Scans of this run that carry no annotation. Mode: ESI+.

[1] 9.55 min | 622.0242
141.0164   5 / 162.9032   9 / 196.8550   9 / 202.9726   5 / 244.9930   7 / 246.9198   6 / 247.9330   9 / 254.9331   10 / 274.9334   8 / 286.9236   6 / 290.8394   8 / 310.0457   8 / 333.9461   5 / 338.1020   6 / 352.0952   8 / 373.9667   9 / 377.1910   5 / 394.2017   6 / 445.2034   5 / 455.1154   7 / 463.7095   5 / 473.7309   9 / 474.8629   6 / 499.9155   7 / 504.7753   8 / 529.0483   7 / 542.5278   7 / 555.0486   6 / 556.6647   8 / 557.0202   5 / 557.0697   7 / 578.5297   6 / 579.8779   6 / 605.1504   5 / 615.3538   8 / 622.0263   100

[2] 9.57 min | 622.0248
166.0584   7 / 193.1163   13 / 198.1336   9 / 205.8793   8 / 219.0269   9 / 237.0611   8 / 283.0483   10 / 284.1519   7 / 285.9482   12 / 291.1052   9 / 332.9056   9 / 337.0776   9 / 339.1596   12 / 339.1889   13 / 340.8622   11 / 351.9589   7 / 355.0808   10 / 370.8769   7 / 383.0914   7 / 411.9743   7 / 444.7457   7 / 456.0023   10 / 486.1432   11 / 521.4156   12 / 540.0018   16 / 541.6906   13 / 549.3386   10 / 550.6330   8 / 558.0087   7 / 573.9129   7 / 590.4872   7 / 597.1021   10 / 619.3701   9 / 620.0905   8 / 620.3735   13 / 622.0260   100

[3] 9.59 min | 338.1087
80.9499   78 / 83.0878   47 / 87.0454   49 / 149.0005   43 / 150.9821   45 / 155.9865   41 / 157.0161   39 / 161.9714   47 / 162.9706   45 / 165.0225   100 / 169.0140   39 / 170.9770   39 / 174.9952   45 / 184.8857   53 / 189.0065   49 / 191.0075   51 / 199.0260   53 / 203.0257   76 / 207.1725   55 / 208.0716   39 / 209.0788   73 / 211.0281   47 / 218.8669   43 / 225.0442   49 / 253.0707   84 / 263.0612   53 / 266.9695   45 / 269.0852   41 / 304.1008   92 / 310.0696   41 / 318.1148   96 / 318.8965   49 / 321.1824   65 / 333.1299   45 / 336.2940   41 / 338.1079   86

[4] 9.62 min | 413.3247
81.0678   5 / 98.1056   5 / 137.1333   12 / 199.1476   4 / 205.1009   7 / 206.1938   4 / 219.0760   6 / 236.8659   6 / 251.1790   7 / 275.2409   5 / 284.8454   4 / 288.9257   6 / 299.1030   6 / 327.2665   4 / 331.2155   4 / 338.7917   3 / 350.8449   4 / 367.7697   4 / 368.9481   4 / 371.7872   3 / 387.0117   4 / 392.7764   3 / 394.3493   4 / 403.3326   4 / 411.1048   3 / 413.3252   100

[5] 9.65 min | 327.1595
80.9445   15 / 111.0793   12 / 126.8830   17 / 155.0500   14 / 157.0719   13 / 174.9635   9 / 203.0366   16 / 211.0733   21 / 213.9799   10 / 216.0172   14 / 229.9077   8 / 238.8592   7 / 239.0669   25 / 241.0479   27 / 242.0579   18 / 243.8920   9 / 245.9146   17 / 251.9059   10 / 253.0835   12 / 255.0640   12 / 256.0610   10 / 261.8830   9 / 262.8865   19 / 266.1133   14 / 271.0966   40 / 274.9879   13 / 279.9003   7 / 285.1044   33 / 286.1185   14 / 297.1083   25 / 302.9215   9 / 305.0260   16 / 319.9469   8 / 320.9939   17 / 325.2693   65 / 327.1628   100

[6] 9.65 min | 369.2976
114.9817   7 / 115.9651   5 / 121.1034   10 / 196.1203   10 / 207.2533   5 / 226.0702   5 / 262.9391   6 / 265.8908   6 / 267.1276   10 / 304.8175   7 / 311.2216   11 / 320.8670   16 / 321.1233   10 / 326.0049   6 / 327.2272   11 / 349.2192   10 / 351.0656   9 / 367.0014   7 / 369.2986   100

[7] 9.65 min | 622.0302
80.0558   10 / 162.9756   7 / 164.9568   6 / 203.9878   8 / 208.9886   6 / 270.9200   6 / 292.1001   6 / 296.3333   7 / 304.2008   9 / 309.1998   15 / 312.0150   10 / 338.9898   10 / 351.9607   9 / 352.9421   7 / 356.8507   7 / 360.0704   6 / 365.7510   8 / 367.9787   7 / 393.9786   7 / 394.6580   8 / 401.7178   6 / 413.9420   10 / 477.2688   12 / 484.5638   8 / 488.0619   7 / 505.9681   8 / 526.0379   7 / 534.2137   8 / 540.0093   10 / 542.2980   7 / 558.0402   13 / 574.4146   10 / 579.2954   10 / 593.7002   9 / 619.3177   7 / 622.0272   100

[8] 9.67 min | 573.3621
133.0996   4 / 170.0927   5 / 183.1700   5 / 187.0941   31 / 237.0232   6 / 241.2184   100 / 304.9666   5 / 304.9962   6 / 335.2553   5 / 366.8709   8 / 373.1824   12 / 373.2006   11 / 374.1920   4 / 378.3804   6 / 427.3042   20 / 434.8022   4 / 470.9073   5 / 475.2067   6 / 490.0387   10 / 509.8868   5 / 540.0182   7 / 540.5184   9 / 555.3602   4

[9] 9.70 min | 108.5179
85.0051   27 / 86.0093   45 / 86.9909   21 / 87.0074   69 / 95.0122   40 / 96.0111   62 / 98.0147   100 / 107.0177   31

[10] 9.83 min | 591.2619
124.0882   2 / 269.1013   2 / 269.8801   1 / 326.1541   2 / 398.1547   2 / 405.1986   2 / 413.1820   2 / 418.2152   1 / 427.4995   1 / 432.2051   2 / 444.1864   2 / 444.2394   3 / 445.2354   3 / 457.1734   2 / 459.2536   2 / 460.2022   2 / 461.2968   2 / 469.2380   2 / 472.2128   2 / 475.2542   3 / 486.1954   1 / 487.2531   11 / 488.2485   4 / 489.2448   2 / 503.2029   4 / 503.2705   2 / 504.1999   2 / 519.1901   1 / 519.2232   2 / 531.2021   2 / 531.2482   7 / 532.2433   10 / 533.2224   2 / 533.2635   2 / 581.6959   2 / 591.2612   100

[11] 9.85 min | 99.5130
87.0031   26 / 88.0036   20 / 97.0111   100 / 97.1067   26

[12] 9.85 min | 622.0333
133.0919   11 / 146.0915   12 / 177.1081   11 / 184.8939   16 / 186.0153   17 / 187.9476   17 / 221.1407   22 / 224.1573   10 / 246.9188   16 / 247.0239   10 / 248.0312   10 / 249.9084   17 / 279.1560   18 / 290.9139   15 / 325.8199   10 / 329.8727   17 / 329.9628   10 / 349.9637   16 / 354.7408   14 / 365.1279   22 / 408.0474   15 / 411.1509   12 / 412.9606   11 / 466.7837   10 / 468.9169   14 / 477.9930   18 / 518.8516   12 / 534.6947   11 / 539.9814   15 / 540.7120   13 / 573.1448   14 / 585.9745   16 / 595.3610   10 / 597.0600   10 / 619.4507   29 / 622.0276   100

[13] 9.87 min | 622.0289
164.9940   8 / 227.0980   7 / 238.1454   6 / 243.9384   6 / 249.8973   7 / 275.1297   6 / 326.8315   11 / 327.9561   5 / 341.9792   8 / 345.2342   6 / 346.8144   7 / 369.9755   8 / 390.8206   8 / 391.2736   7 / 413.9771   5 / 417.6751   9 / 429.2099   10 / 431.9489   6 / 440.0408   10 / 483.5692   7 / 484.9053   7 / 527.2031   6 / 540.0002   7 / 549.6936   6 / 557.8845   7 / 559.0135   7 / 579.9523   7 / 580.7599   6 / 583.6026   5 / 594.7004   5 / 598.2683   10 / 619.4103   7 / 619.4458   6 / 620.4057   6 / 620.4425   6 / 622.0302   100

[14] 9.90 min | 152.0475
94.0666   9 / 110.0699   10 / 131.0123   19 / 133.9294   9 / 146.0272   8 / 152.0499   100

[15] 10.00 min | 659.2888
80.9500   19 / 151.0728   12 / 166.1089   7 / 189.1342   16 / 240.0391   8 / 242.2187   10 / 245.9561   7 / 247.1525   10 / 249.9501   20 / 307.0258   14 / 307.9156   9 / 349.1467   7 / 362.0866   9 / 367.7247   8 / 367.8469   10 / 381.0402   7 / 393.0874   9 / 419.2085   14 / 423.9108   14 / 431.2543   8 / 442.1671   9 / 476.0065   9 / 478.7108   7 / 480.1236   7 / 523.2714   7 / 524.6864   8 / 583.2560   17 / 591.8468   12 / 616.6877   9 / 636.1229   7 / 638.3320   9 / 655.3997   7 / 655.5325   9 / 656.3916   17 / 657.4117   12 / 659.2848   100

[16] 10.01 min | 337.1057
95.0922   12 / 109.1042   8 / 141.0245   7 / 143.1718   8 / 186.0153   6 / 186.9703   6 / 195.8746   7 / 201.9276   7 / 209.1357   6 / 221.0306   9 / 222.8892   7 / 236.8730   6 / 239.0527   9 / 241.2190   11 / 261.0659   21 / 279.0825   4 / 293.1647   4 / 308.1308   5 / 310.8559   7 / 312.8107   5 / 313.8943   5 / 314.8947   5 / 317.0213   8 / 335.1805   24 / 335.2259   5 / 335.2709   5 / 335.3039   6 / 337.1065   100

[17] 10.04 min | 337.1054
100.1109   5 / 157.1039   13 / 167.0024   12 / 185.0143   10 / 203.0231   25 / 221.0397   9 / 230.0556   7 / 241.2223   32 / 243.0586   7 / 246.1425   8 / 261.0743   16 / 270.8672   12 / 272.8750   14 / 295.2041   10 / 314.8982   8 / 321.3090   8 / 326.9865   13 / 331.2136   16 / 332.2240   25 / 334.4022   19 / 335.1824   13 / 335.2293   7 / 337.1038   100

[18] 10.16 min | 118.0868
116.9713   27 / 117.0732   9 / 117.9610   31 / 117.9856   10 / 118.0860   100

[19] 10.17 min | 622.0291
146.0013   6 / 149.0246   10 / 183.9743   7 / 195.9063   6 / 208.9675   4 / 210.0837   8 / 215.9206   5 / 245.9360   6 / 251.1282   5 / 267.0495   7 / 290.9212   5 / 352.9462   5 / 362.8390   7 / 392.0384   8 / 395.0314   5 / 424.8250   6 / 425.7634   5 / 434.6979   5 / 436.7303   4 / 476.0003   12 / 494.3988   11 / 495.9936   6 / 512.1286   6 / 514.9672   5 / 524.8594   6 / 538.3679   10 / 538.5326   5 / 552.3884   7 / 556.6848   6 / 574.9159   5 / 577.7050   5 / 588.9763   12 / 598.2365   5 / 608.0370   7 / 620.3834   7 / 622.0312   100

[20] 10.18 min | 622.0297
90.9985   7 / 152.9782   10 / 155.0145   11 / 166.9555   10 / 181.9531   8 / 184.8935   11 / 204.9513   8 / 213.0591   8 / 226.9482   8 / 238.9895   9 / 260.9171   8 / 287.9554   12 / 288.8987   10 / 323.2690   9 / 356.0227   10 / 373.9687   8 / 378.9401   11 / 383.0075   8 / 391.9702   8 / 413.9759   10 / 426.3824   14 / 430.0445   8 / 445.7779   9 / 457.9926   8 / 498.8651   8 / 533.6353   10 / 556.6248   10 / 557.5549   8 / 569.3828   13 / 581.0342   16 / 581.8048   8 / 581.8394   8 / 585.4045   9 / 588.7054   8 / 603.3734   13 / 622.0256   100

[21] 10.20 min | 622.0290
90.9796   9 / 168.0083   12 / 170.9757   10 / 175.1361   7 / 179.1226   6 / 192.8953   9 / 206.0426   8 / 207.9740   6 / 227.9042   7 / 243.9294   9 / 246.9230   6 / 269.9948   6 / 270.9489   6 / 287.9446   13 / 288.9745   7 / 289.9467   8 / 306.9488   8 / 349.9799   9 / 350.7479   7 / 353.0998   6 / 374.0961   8 / 389.6878   6 / 394.8226   7 / 396.2222   9 / 457.9884   8 / 458.9922   7 / 459.9326   6 / 477.3195   7 / 480.2441   8 / 512.0823   7 / 540.0010   12 / 580.2430   6 / 580.7226   6 / 589.9960   6 / 610.2955   8 / 622.0259   100

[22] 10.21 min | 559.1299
89.0601   1 / 209.0329   1 / 223.0628   11 / 224.0655   3 / 225.0621   9 / 226.0411   2 / 227.0421   10 / 238.9223   1 / 253.2513   2 / 270.2146   2 / 285.0123   6 / 286.0165   1 / 287.0052   4 / 297.0800   4 / 298.0800   1 / 299.0614   4 / 301.0577   4 / 302.0524   4 / 355.0715   4 / 356.0786   3 / 357.0614   8 / 358.0588   2 / 361.0303   1 / 371.1046   6 / 372.0940   6 / 373.0247   2 / 373.1007   23 / 374.1026   8 / 375.1130   2 / 467.1763   2 / 486.4640   1 / 491.7059   1 / 510.5441   2 / 533.1815   2 / 538.4832   2 / 559.1312   100

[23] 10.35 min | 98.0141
88.0052   100 / 96.0081   35

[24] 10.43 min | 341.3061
83.0844   5 / 86.0972   5 / 89.0621   3 / 101.0680   3 / 123.1046   3 / 135.1180   3 / 140.9436   3 / 148.0892   3 / 153.1684   3 / 163.0738   7 / 189.1103   2 / 194.9627   5 / 219.8943   3 / 224.8815   3 / 229.0819   2 / 285.2634   2 / 311.8470   5 / 318.9238   4 / 339.1829   2 / 341.3040   100

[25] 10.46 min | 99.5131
78.9998   14 / 88.0070   38 / 97.0087   100 / 98.0086   19

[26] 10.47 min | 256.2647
83.0815   3 / 97.1000   3 / 115.9626   3 / 136.1030   3 / 139.0946   3 / 151.1496   3 / 159.0935   4 / 177.0577   7 / 183.1081   2 / 189.0546   6 / 192.8779   4 / 199.0770   3 / 201.0541   5 / 206.9769   4 / 210.8799   3 / 217.0864   4 / 225.8147   4 / 227.0726   5 / 228.0465   3 / 228.8939   3 / 229.0518   6 / 229.1249   4 / 230.8857   2 / 233.8946   3 / 233.9392   2 / 241.1412   2 / 243.0605   6 / 247.8753   6 / 251.9112   6 / 252.9127   4 / 253.9037   3 / 256.2661   100

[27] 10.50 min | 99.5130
87.0047   12 / 96.9911   24 / 97.0096   100

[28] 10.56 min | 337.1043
82.9467   11 / 100.0786   7 / 212.8685   8 / 217.8988   10 / 252.9231   9 / 279.0553   10 / 288.8618   6 / 291.6917   4 / 302.7906   10 / 304.8819   11 / 313.8802   9 / 314.8707   8 / 315.8576   7 / 326.1008   8 / 333.8644   5 / 337.1054   100

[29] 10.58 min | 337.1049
103.0741   11 / 162.9013   7 / 163.1518   16 / 163.9706   7 / 252.1857   9 / 281.0708   9 / 290.8769   8 / 293.7838   8 / 294.8952   7 / 298.8731   7 / 322.3113   6 / 325.1426   7 / 335.1587   8 / 337.1034   100

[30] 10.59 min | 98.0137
79.0007   100 / 87.0053   41

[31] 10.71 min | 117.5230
76.9335   60 / 94.9410   60 / 97.0077   100 / 111.0447   50 / 112.9533   80 / 115.9593   90

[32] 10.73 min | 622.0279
136.0029   10 / 160.9063   5 / 165.0954   11 / 187.1527   5 / 243.0363   7 / 244.9199   5 / 251.9720   7 / 263.9406   7 / 269.9418   9 / 279.0872   6 / 296.0905   6 / 299.1388   7 / 299.8770   7 / 309.9477   5 / 311.9460   7 / 326.7759   5 / 329.9565   6 / 330.9462   8 / 336.0197   7 / 341.1682   7 / 373.9464   6 / 393.9630   9 / 413.9723   14 / 414.9478   7 / 420.7824   6 / 436.6644   6 / 455.9850   12 / 480.2161   7 / 481.3789   6 / 487.2042   7 / 499.0598   7 / 536.2273   6 / 536.6123   5 / 592.4543   8 / 619.4127   8 / 622.0324   100

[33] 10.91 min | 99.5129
88.0008   15 / 94.9442   13 / 97.0110   100 / 98.0105   22

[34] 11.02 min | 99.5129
97.0112   100 / 97.5128   23 / 99.5106   77

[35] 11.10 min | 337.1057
132.9902   6 / 164.8704   9 / 196.9949   6 / 211.0054   6 / 213.0066   8 / 227.0110   9 / 230.8721   17 / 248.8806   8 / 249.9166   8 / 269.1232   11 / 272.8462   9 / 292.8398   8 / 298.3087   59 / 299.3031   15 / 300.8612   9 / 308.8986   10 / 318.1468   7 / 337.1079   100

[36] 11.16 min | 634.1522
82.9329   9 / 135.1156   7 / 137.0539   8 / 149.0514   9 / 209.0498   8 / 211.0060   7 / 223.0744   11 / 225.0387   14 / 286.0088   12 / 291.1987   8 / 298.0985   7 / 300.0732   9 / 301.0623   11 / 302.0678   9 / 338.7143   9 / 355.0602   8 / 356.0664   16 / 357.0650   9 / 358.0632   9 / 360.0424   11 / 361.0194   7 / 364.0271   6 / 371.1024   9 / 372.0995   11 / 373.1014   18 / 374.0998   20 / 375.0965   8 / 394.8204   6 / 407.9914   6 / 431.0817   6 / 448.1257   8 / 484.6971   7 / 486.7089   7 / 618.0146   7 / 631.4658   6 / 634.1459   100

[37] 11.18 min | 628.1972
87.0414   25 / 137.0620   18 / 145.1028   12 / 150.0455   10 / 167.0418   10 / 215.1882   15 / 223.0662   56 / 225.0449   25 / 241.1466   13 / 242.0769   13 / 259.0985   14 / 267.0264   12 / 268.9594   17 / 269.9734   10 / 281.0517   33 / 283.0332   10 / 297.0796   16 / 299.0619   86 / 300.0551   11 / 302.0643   13 / 303.0472   11 / 337.2751   11 / 355.0748   100 / 356.0643   12 / 356.0911   11 / 357.1869   10 / 371.1025   70 / 372.1023   16 / 397.3936   16 / 398.3954   10 / 404.2791   13 / 449.1087   17 / 480.2864   13 / 499.6544   10 / 542.3428   14 / 580.5859   11

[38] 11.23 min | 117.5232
76.9323   100 / 108.9567   94

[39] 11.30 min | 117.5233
76.9373   50 / 85.0069   100

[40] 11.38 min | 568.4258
107.0870   9 / 119.0869   14 / 121.1039   8 / 129.0645   7 / 131.0830   9 / 133.1022   14 / 142.0773   7 / 143.0893   8 / 144.0921   11 / 145.1007   11 / 155.0838   9 / 156.0943   12 / 158.1089   18 / 173.1290   11 / 187.1129   11 / 192.0955   9 / 196.1265   9 / 197.1292   20 / 199.1465   13 / 209.1329   8 / 209.2455   9 / 210.1390   10 / 211.1498   13 / 213.1252   9 / 267.2040   9 / 269.1844   13 / 277.1875   8 / 299.2341   8 / 348.7362   9 / 350.2743   9 / 410.6549   8 / 441.7620   7 / 476.3694   14 / 477.3724   12 / 517.7317   8 / 568.4219   100

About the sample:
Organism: Citrus sinensis
Mass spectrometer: maXis 4G
Preparation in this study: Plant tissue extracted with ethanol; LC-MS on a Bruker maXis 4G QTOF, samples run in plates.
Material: Budwood
Health: Sick
Strain: Hamlin
Genotype: rootstock: Swingle
Hlb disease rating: 3.5
Dataset: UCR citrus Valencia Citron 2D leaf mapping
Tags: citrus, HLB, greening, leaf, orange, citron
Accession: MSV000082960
